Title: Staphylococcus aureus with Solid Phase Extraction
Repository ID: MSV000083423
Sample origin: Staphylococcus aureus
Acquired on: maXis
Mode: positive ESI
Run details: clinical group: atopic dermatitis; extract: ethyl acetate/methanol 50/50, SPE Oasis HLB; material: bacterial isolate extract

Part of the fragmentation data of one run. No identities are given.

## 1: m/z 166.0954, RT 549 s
# M/Z | Relative intensity
166.092 | 100
124.079 | 14

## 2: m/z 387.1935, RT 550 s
# M/Z | Relative intensity
387.194 | 100
385.280 | 19
385.242 | 35
385.189 | 19
372.118 | 15
342.421 | 5
341.213 | 11
341.191 | 10
311.304 | 11
251.085 | 10
225.938 | 15
222.045 | 16
174.990 | 16
168.070 | 13

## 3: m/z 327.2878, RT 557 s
# M/Z | Relative intensity
327.288 | 100
302.921 | 6
283.147 | 11
279.889 | 5
271.255 | 4
270.277 | 6
221.196 | 5
153.063 | 1
109.098 | 6

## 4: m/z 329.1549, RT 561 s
# M/Z | Relative intensity
329.159 | 100
327.297 | 23
327.022 | 19
283.291 | 16
283.152 | 20
283.129 | 17
279.114 | 17
270.278 | 28

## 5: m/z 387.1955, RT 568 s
# M/Z | Relative intensity
387.199 | 100
385.227 | 17
385.117 | 10
371.224 | 12
369.817 | 5
349.235 | 18
253.003 | 7
123.086 | 15

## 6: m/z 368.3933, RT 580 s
# M/Z | Relative intensity
366.204 | 100
360.221 | 34
295.154 | 71
113.062 | 98

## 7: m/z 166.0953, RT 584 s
# M/Z | Relative intensity
166.096 | 100
126.075 | 9
125.095 | 5
124.088 | 14
123.050 | 6
84.045 | 10

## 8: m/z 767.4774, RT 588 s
# M/Z | Relative intensity
767.486 | 100
763.536 | 5
734.907 | 6
635.467 | 4
615.493 | 4
598.962 | 4
476.241 | 6
451.205 | 6
423.192 | 6
401.203 | 6
367.187 | 4
315.212 | 6
287.193 | 8
253.092 | 5
216.976 | 20
214.117 | 5
198.973 | 35
175.136 | 7

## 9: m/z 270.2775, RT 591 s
# M/Z | Relative intensity
270.278 | 100
160.090 | 16
123.043 | 12

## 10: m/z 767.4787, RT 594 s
# M/Z | Relative intensity
767.477 | 100
567.809 | 3
498.914 | 7
498.231 | 4
495.961 | 4
475.243 | 4
451.218 | 5
424.177 | 4
424.125 | 4
423.185 | 13
315.220 | 6
239.099 | 4
226.947 | 18
226.914 | 3
216.989 | 4
198.971 | 53
176.992 | 6
158.958 | 3

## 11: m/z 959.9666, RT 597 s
# M/Z | Relative intensity
959.959 | 100
957.980 | 5
957.930 | 3
956.596 | 6
854.409 | 3
844.517 | 3
797.310 | 3
730.742 | 5
565.659 | 5
470.105 | 5
449.914 | 4
407.691 | 4
384.851 | 3
337.213 | 8
322.963 | 3
295.842 | 3
259.929 | 4
158.960 | 4

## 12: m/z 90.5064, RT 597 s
# M/Z | Relative intensity
88.997 | 42
88.003 | 100
87.006 | 58
85.942 | 32
79.997 | 54

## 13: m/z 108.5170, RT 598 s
# M/Z | Relative intensity
98.778 | 46
98.750 | 14
98.513 | 78
98.013 | 98
97.514 | 100
96.690 | 26
88.509 | 90

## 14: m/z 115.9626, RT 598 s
# M/Z | Relative intensity
115.962 | 100
106.943 | 13
85.944 | 15

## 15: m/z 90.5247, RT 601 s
# M/Z | Relative intensity
87.504 | 31
87.006 | 100
78.497 | 45
77.997 | 49
